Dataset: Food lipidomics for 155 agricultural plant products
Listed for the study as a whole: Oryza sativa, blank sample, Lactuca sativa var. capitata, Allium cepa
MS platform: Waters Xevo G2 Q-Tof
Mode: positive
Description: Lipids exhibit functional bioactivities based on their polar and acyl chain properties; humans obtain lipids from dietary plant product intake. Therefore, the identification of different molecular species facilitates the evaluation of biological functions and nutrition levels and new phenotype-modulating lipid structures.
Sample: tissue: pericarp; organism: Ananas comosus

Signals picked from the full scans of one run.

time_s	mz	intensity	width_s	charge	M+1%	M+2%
563	279.1545	3.8e2	4	-	-	-
563	690.5147	4.6e2	4	-	-	-
563	720.6763	4.2e2	4	-	-	-
563	975.8668	5.0e2	4	-	-	-
564	169.1347	7.7e2	5	-	-	-
564	128.1079	4.6e2	5	-	-	-
564	735.6627	4.3e2	5	-	-	-
564	301.2195	4.3e2	3	-	-	-
564	783.5361	4.3e2	2	-	-	-
564	872.5749	4.0e2	4	-	-	-
564	151.1215	3.9e2	4	-	-	-
565	696.6540	1.4e3	5	1	23	-
565	1372.2770	9.0e2	5	-	-	-
565	735.6841	5.9e2	3	-	-	-
565	736.7057	5.8e2	5	-	-	-
565	942.8335	4.8e2	2	-	-	-
565	910.7906	3.6e2	4	-	-	-
565	737.6948	6.2e2	6	-	-	-
565	155.1118	5.4e2	3	-	-	-
565	392.2792	5.0e2	2	-	-	-
565	920.8714	4.3e2	4	-	-	-
565	129.1040	4.0e2	5	-	-	-
566	907.8297	7.7e2	4	-	-	-
566	722.6706	5.1e2	2	-	-	-
566	690.5038	6.4e2	3	1	55	-
566	933.8581	4.9e2	1	-	-	-
566	125.1070	4.5e2	9	-	-	-
566	1371.2749	9.4e2	5	-	-	-
566	870.7881	8.2e2	2	-	-	-
566	1373.2713	5.8e2	2	-	-	-
566	683.6670	7.5e2	2	-	-	-
566	871.5648	6.5e2	5	-	-	-
567	726.7162	8.7e2	2	-	-	-
567	683.6477	8.3e2	2	1	22	-
567	819.7736	3.8e2	3	-	-	-
567	170.1291	1.2e3	6	-	-	-
567	844.7929	6.0e2	4	-	-	-
567	866.8118	5.2e2	3	-	-	-
567	183.1470	4.9e2	4	-	-	-
567	693.5194	4.6e2	2	-	-	-
567	878.8067	4.2e2	2	-	-	-
567	824.7530	4.1e2	5	-	-	-
567	783.5186	4.1e2	2	-	-	-
567	980.8477	4.1e2	3	-	-	-
567	696.6653	9.6e2	3	-	-	-
567	990.9418	7.3e2	4	1	39	26
567	705.5641	6.1e2	2	-	-	-
567	688.4873	5.9e2	4	-	-	-
567	281.2413	5.4e2	2	-	-	-
567	933.8753	5.1e2	1	-	-	-
567	207.1581	4.4e2	2	-	-	-
567	822.7537	4.2e2	2	-	-	-
567	737.7164	4.0e2	2	-	-	-
568	279.1538	1.1e3	1	-	-	-
568	981.9034	6.2e2	2	-	-	-
568	932.8478	1.3e3	2	-	-	-
568	872.8051	7.0e2	4	-	-	-
568	1373.3032	4.8e2	2	-	-	-
568	128.1072	4.5e2	3	-	-	-
568	692.5186	3.9e2	3	-	-	-
568	839.8099	3.7e2	3	-	-	-
568	980.8683	7.3e2	3	1	69	42
568	873.7971	3.8e2	2	-	-	-
568	726.7084	9.7e2	4	-	-	-
568	839.7904	6.2e2	1	-	-	-
568	845.8005	3.7e2	2	-	-	-
568	722.6886	3.7e2	3	-	-	-
569	909.7674	4.3e2	2	-	-	-
569	735.6840	4.3e2	3	-	-	-
569	933.8435	4.0e2	2	-	-	-
569	871.8006	1.2e3	2	-	-	-
569	981.8534	5.1e2	3	-	-	-
569	850.7770	4.1e2	3	-	-	-
570	973.8843	7.6e2	2	-	-	-
570	301.2167	5.2e2	2	-	-	-
570	149.0238	1.1e3	14	-	-	-
570	972.8965	9.6e2	4	-	-	-
570	866.8083	7.4e2	6	-	-	-
570	972.8409	6.2e2	2	-	-	-
570	935.7956	5.0e2	2	1	42	-
570	870.8049	4.8e2	2	-	-	-
570	183.1514	3.9e2	2	-	-	-
570	718.5400	3.8e2	7	-	-	-
570	844.7822	8.1e2	2	-	-	-
570	450.3515	4.4e2	3	-	-	-
570	114.0917	3.7e2	4	-	-	-
570	167.0306	6.5e2	2	-	-	-
570	690.5110	6.2e2	4	-	-	-
571	971.8758	8.0e2	5	-	-	-
571	207.1611	4.4e2	5	-	-	-
571	171.1488	6.2e2	2	-	-	-
571	129.1031	5.2e2	6	-	-	-
571	1001.8912	5.1e2	1	-	-	-
571	969.8712	5.1e2	4	-	-	-
571	933.8698	5.6e2	2	-	-	-
571	279.1589	5.4e2	2	-	-	-
571	1424.4090	3.9e2	3	-	-	-
571	219.1695	3.7e2	2	-	-	-
572	871.5768	6.6e2	4	-	-	-
572	692.5070	5.5e2	3	-	-	-
572	139.1240	4.3e2	4	-	-	-
572	199.1674	3.9e2	7	-	-	-
572	892.8085	7.5e2	2	-	-	-
572	241.2056	5.8e2	2	-	-	-
572	837.7833	3.8e2	2	-	-	-
572	149.9314	1.2e3	14	-	-	-
572	968.8632	9.8e2	2	-	-	-
572	188.9576	9.4e2	9	-	-	-
573	892.8381	8.4e2	3	-	-	-
573	872.5709	6.4e2	3	-	-	-
573	301.2135	5.5e2	5	-	-	-
573	183.1490	4.1e2	2	-	-	-
573	1427.3898	4.2e2	3	-	-	-
573	128.1068	4.1e2	4	-	-	-
574	893.8505	6.5e2	4	-	-	-
574	695.6607	5.1e2	2	-	-	-
574	171.1527	4.8e2	1	-	-	-
574	696.6490	6.9e2	1	-	-	-
574	1425.4224	3.8e2	2	-	-	-
574	968.8840	6.0e2	1	-	-	-
574	718.5317	3.9e2	4	-	-	-
575	142.1208	5.4e2	1	-	-	-
575	919.8627	4.8e2	3	-	-	-
576	692.5183	7.3e2	4	-	-	-
576	893.8031	4.4e2	1	-	-	-
576	279.1540	9.1e2	2	-	-	-
576	705.7199	7.1e2	2	-	-	-
576	392.2833	5.3e2	2	-	-	-
576	183.1457	4.1e2	3	-	-	-
576	871.5607	6.9e2	2	-	-	-
576	714.5134	5.6e2	2	-	-	-
576	961.8488	4.3e2	2	-	-	-
576	690.4987	4.0e2	3	-	-	-
577	169.1336	1.1e3	7	-	-	-
577	931.8461	5.5e2	4	-	-	-
577	664.6960	1.1e3	3	1	53	-
577	190.9573	9.8e2	7	-	-	-
577	427.3780	6.0e2	6	-	-	-
577	957.8534	6.0e2	3	-	-	-
577	918.8405	1.0e3	4	-	-	-
577	399.3940	4.6e2	2	-	-	-
578	697.6641	1.4e3	7	-	-	-
578	956.8632	1.5e3	4	-	-	-
578	151.1241	4.7e2	3	-	-	-
578	934.9119	4.5e2	5	-	-	-
579	679.6200	5.3e2	3	-	-	-
579	167.0297	5.0e2	3	-	-	-
579	1307.1112	4.2e2	4	-	-	-
580	679.6367	6.3e2	4	1	52	-
580	958.8800	6.0e2	3	-	-	-
580	918.8494	8.7e2	4	-	-	-
580	818.7723	6.5e2	5	-	-	-
580	279.1577	4.8e2	4	-	-	-
580	997.8877	7.7e2	1	-	-	-
580	904.7499	4.9e2	1	-	-	-
580	738.7034	4.7e2	3	-	-	-
580	1308.1173	3.7e2	3	-	-	-
580	1266.1119	1.0e3	2	-	-	-
580	111.0893	7.0e2	4	-	-	-
580	281.2480	6.6e2	3	-	-	-
580	904.7115	4.5e2	5	-	-	-
580	818.7833	4.2e2	3	-	-	-
581	128.1050	8.1e2	2	-	-	-
581	207.1609	4.1e2	2	-	-	-
581	1267.0903	1.2e3	3	-	-	-
581	688.4864	4.9e2	3	-	-	-
581	919.8531	4.8e2	6	-	-	-
581	1267.1073	8.1e2	2	1	30	-
581	183.1503	4.7e2	8	-	-	-
581	1271.0527	7.1e2	1	-	-	-
581	139.1216	5.6e2	10	-	-	-
581	114.0905	5.0e2	3	-	-	-
582	155.1122	4.1e2	2	-	-	-
582	871.5695	7.3e2	7	-	-	-
582	1008.9197	5.7e2	2	-	-	-
582	872.5886	4.1e2	4	-	-	-
582	129.1021	3.9e2	3	-	-	-
583	199.1736	4.3e2	1	-	-	-
583	705.5514	4.6e2	1	-	-	-
583	911.8217	4.1e2	2	-	-	-
583	844.7826	8.2e2	3	-	-	-
583	190.9580	7.5e2	7	-	-	-
584	1000.7043	6.8e2	2	-	-	-
584	882.8434	3.6e2	2	-	-	-
584	147.9357	6.4e2	2	-	-	-
584	998.6917	5.9e2	2	-	-	-
584	845.7969	4.5e2	4	-	-	-
584	139.0414	4.8e2	1	-	-	-
584	936.8549	4.8e2	4	-	-	-
584	881.8512	5.7e2	3	-	-	-
584	964.8575	5.3e2	3	-	-	-
584	397.3812	4.3e2	2	-	-	-
584	716.5449	3.9e2	2	-	-	-
585	188.9569	9.2e2	13	-	-	-
585	911.8415	4.4e2	3	-	-	-
585	923.7942	1.5e3	3	-	-	-
585	880.8316	1.4e3	4	-	-	-
585	427.3657	5.4e2	3	-	-	-
585	964.8395	4.7e2	4	-	-	-
585	937.8453	4.3e2	2	-	-	-
585	716.5168	3.9e2	5	-	-	-
585	936.8238	5.0e2	3	-	-	-
586	1000.6959	8.1e2	4	-	-	-
586	125.1083	5.2e2	4	-	-	-
586	690.5132	4.3e2	3	-	-	-
586	733.6018	4.8e2	1	-	-	-
586	167.0339	4.3e2	4	-	-	-
586	978.8573	4.6e2	2	-	-	-
586	766.7386	4.4e2	2	-	-	-
586	965.8393	4.1e2	4	-	-	-
587	999.7065	1.0e3	3	-	-	-
587	934.8634	8.3e2	2	-	-	-
587	151.1222	4.7e2	5	-	-	-
587	872.5896	4.1e2	2	-	-	-
587	1001.7046	3.8e2	2	-	-	-
587	997.6920	1.0e3	6	-	-	-
587	1024.9181	5.0e2	3	-	-	-
587	951.8705	8.7e2	7	-	-	-
587	998.6645	6.9e2	2	-	-	-
587	964.8219	4.2e2	3	-	-	-
587	171.1535	4.1e2	5	-	-	-
587	190.9568	6.7e2	2	-	-	-
587	923.7647	6.2e2	1	-	-	-
587	998.7112	5.4e2	3	-	-	-
588	129.1002	5.4e2	3	-	-	-
588	392.2873	5.2e2	9	-	-	-
588	718.5341	4.0e2	5	-	-	-
588	190.9589	7.1e2	4	-	-	-
588	949.9031	4.5e2	2	-	-	-
588	279.1581	4.5e2	4	-	-	-
589	934.8914	5.3e2	2	-	-	-
589	692.5166	4.9e2	3	-	-	-
589	419.3117	4.2e2	2	-	-	-
589	170.1287	1.4e3	9	-	-	-
589	975.9218	6.1e2	1	-	-	-
589	984.8804	4.6e2	5	-	-	-
589	207.1623	3.7e2	2	-	-	-
589	1038.9897	5.5e2	1	-	-	-
589	872.5633	4.0e2	2	-	-	-
590	911.8513	5.3e2	1	-	-	-
590	142.1224	3.8e2	3	-	-	-
590	880.8384	3.8e2	1	-	-	-
590	301.2150	5.9e2	6	-	-	-
590	392.2810	6.1e2	3	-	-	-
590	948.8953	6.0e2	1	-	-	-
590	427.3862	5.3e2	2	-	-	-
590	155.1183	4.0e2	3	-	-	-
591	129.0984	4.5e2	2	-	-	-
591	934.8760	6.5e2	8	-	-	-
591	871.5786	5.8e2	4	-	-	-
591	183.1485	5.1e2	5	-	-	-
591	974.8736	4.8e2	3	-	-	-
591	971.8832	4.4e2	3	-	-	-
592	909.8059	5.6e2	2	-	-	-
592	1039.9694	4.0e2	4	-	-	-
592	207.1584	5.4e2	2	-	-	-
592	973.9050	4.3e2	2	-	-	-
592	1039.9884	3.7e2	5	-	-	-
593	169.1330	1.1e3	19	-	-	-
593	717.5328	6.0e2	2	-	-	-
593	971.8942	4.8e2	2	-	-	-
593	149.9348	5.7e2	3	-	-	-
593	169.1282	4.9e2	3	-	-	-
593	400.4105	4.8e2	2	-	-	-
593	678.7050	3.8e2	2	-	-	-
593	147.9315	1.5e3	5	-	-	-
594	972.8821	4.0e2	2	-	-	-
594	139.1217	4.0e2	3	-	-	-
594	1038.9834	3.8e2	7	-	-	-
594	970.8736	9.6e2	4	-	-	-
594	190.9577	9.2e2	4	-	-	-
594	128.1068	6.4e2	2	-	-	-
594	398.3838	7.7e2	6	-	-	-
594	167.0317	5.6e2	3	-	-	-
594	688.4875	3.8e2	2	-	-	-
595	149.0270	1.2e3	2	-	-	-
595	696.6684	6.6e2	5	1	60	-
595	111.0857	4.7e2	3	-	-	-
595	400.4103	4.6e2	2	-	-	-
595	971.8702	4.5e2	2	-	-	-
595	692.5193	4.4e2	3	-	-	-
595	427.3760	7.7e2	3	-	-	-
595	111.0943	7.1e2	4	-	-	-
595	717.5226	5.9e2	1	-	-	-
595	934.8585	5.9e2	2	-	-	-
595	974.9026	5.3e2	3	-	-	-
595	385.3831	4.8e2	3	-	-	-
595	338.3388	3.9e2	2	-	-	-
595	125.1100	3.8e2	2	-	-	-
595	149.9301	9.6e2	6	-	-	-
595	973.9050	3.6e2	3	-	-	-
596	898.8209	7.0e2	2	-	-	-
596	690.4968	6.1e2	4	-	-	-
596	696.6451	4.0e2	1	-	-	-
596	1499.3789	4.7e2	2	-	-	-
597	898.8397	1.2e3	4	-	-	-
597	899.8239	6.8e2	5	-	-	-
597	858.8002	1.3e3	5	1	65	-
597	169.1358	7.7e2	4	-	-	-
597	171.1494	7.0e2	2	-	-	-
597	125.1057	5.9e2	1	-	-	-
597	301.2157	5.6e2	4	-	-	-
597	149.0237	1.2e3	41	-	-	-
597	899.8414	1.0e3	3	1	64	-
597	183.1521	4.8e2	2	-	-	-
597	1337.2581	3.7e2	2	-	-	-
597	338.3432	3.6e2	1	-	-	-
598	170.1308	1.2e3	3	-	-	-
598	933.8545	9.7e2	2	1	39	-
598	871.5664	7.9e2	7	-	-	-
598	279.0969	5.4e2	2	-	-	-
598	712.4882	4.2e2	2	-	-	-
598	392.2933	5.9e2	3	-	-	-
598	690.5141	5.4e2	2	-	-	-
598	871.5500	7.6e2	3	-	-	-
598	858.8290	4.5e2	2	-	-	-
598	872.5936	3.9e2	7	-	-	-
599	959.8777	8.6e2	5	-	-	-
599	151.1213	5.3e2	3	-	-	-
599	167.0352	3.8e2	3	-	-	-
599	207.1586	6.0e2	4	-	-	-
599	427.3807	6.4e2	8	-	-	-
599	391.2877	1.2e3	2	-	-	-
599	958.8837	8.8e2	5	-	-	-
600	125.1069	5.7e2	5	-	-	-
600	188.9579	9.5e2	11	-	-	-
600	996.9114	5.9e2	4	-	-	-
600	895.8604	5.6e2	3	-	-	-
600	959.9099	5.6e2	2	-	-	-
600	884.8292	4.9e2	3	-	-	-
601	190.9565	1.1e3	4	-	-	-
601	690.7004	4.6e2	2	-	-	-
602	997.8856	5.8e2	3	-	-	-
602	921.8786	4.2e2	3	-	-	-
602	114.0909	5.2e2	3	-	-	-
602	167.0398	5.3e2	3	-	-	-
602	139.1232	5.0e2	2	-	-	-
602	690.5203	3.9e2	4	-	-	-
602	188.9600	8.8e2	2	-	-	-
602	279.1616	4.0e2	6	-	-	-
602	129.1041	3.9e2	4	-	-	-
603	199.1694	5.1e2	5	-	-	-
603	156.1390	5.6e2	3	-	-	-
603	170.1289	1.3e3	4	-	-	-
603	920.8637	3.8e2	5	-	-	-
603	188.9560	1.3e3	2	-	-	-
603	190.9595	7.7e2	5	-	-	-
603	155.1167	7.2e2	1	-	-	-
604	206.1515	7.6e2	1	-	-	-
604	996.8902	1.3e3	5	-	-	-
604	171.1512	5.3e2	5	-	-	-
604	149.9316	1.0e3	34	-	-	-
604	392.2878	5.3e2	4	-	-	-
604	1296.1143	4.3e2	5	-	-	-
605	953.8808	1.3e3	5	-	-	-
605	1295.1505	1.1e3	3	-	-	-
605	958.8755	1.0e3	5	-	-	-
605	1334.1454	6.0e2	3	-	-	-
605	1298.0726	4.8e2	4	-	-	-
605	692.5274	4.2e2	5	-	-	-
605	279.1585	4.1e2	2	-	-	-
605	125.1114	3.6e2	2	-	-	-
606	1001.7130	1.6e3	5	1	52	30
606	129.1036	5.4e2	5	-	-	-
606	128.1048	4.4e2	2	-	-	-
607	959.8832	8.3e2	5	1	59	-
607	938.8661	4.9e2	7	-	-	-
607	1335.1745	4.0e2	3	-	-	-
607	999.7123	1.5e3	6	1	56	-
607	1295.1074	1.3e3	2	-	-	-
607	1059.0012	1.0e3	6	-	-	-
607	958.8933	8.5e2	4	-	-	-
608	450.3472	4.6e2	2	-	-	-
608	954.8800	3.8e2	4	-	-	-
608	147.9308	1.1e3	6	-	-	-
608	690.4983	4.1e2	3	-	-	-
608	1026.9247	6.5e2	4	-	-	-
608	999.6995	9.1e2	3	-	-	-
608	427.3804	5.5e2	4	-	-	-
609	169.1333	1.3e3	2	-	-	-
609	427.3720	1.0e3	3	-	-	-
609	946.8719	7.3e2	3	-	-	-
609	171.1516	4.1e2	2	-	-	-
609	1060.0029	1.0e3	7	-	-	-
609	1324.2270	6.8e2	1	-	-	-
609	1296.1315	6.7e2	5	-	-	-
609	125.1074	5.3e2	3	-	-	-
609	871.5784	5.0e2	7	-	-	-
609	188.9584	9.4e2	9	-	-	-
609	958.8673	6.4e2	2	-	-	-
609	1320.1105	4.1e2	1	-	-	-
610	190.9578	7.6e2	5	-	-	-
610	1003.6721	3.8e2	1	-	-	-
610	872.5625	4.5e2	2	-	-	-
610	1000.7269	3.9e2	2	-	-	-
610	846.8036	6.7e2	2	-	-	-
610	139.1221	5.6e2	5	-	-	-
610	279.1573	4.6e2	5	-	-	-
610	167.0353	4.3e2	2	-	-	-
610	301.2210	3.9e2	3	-	-	-
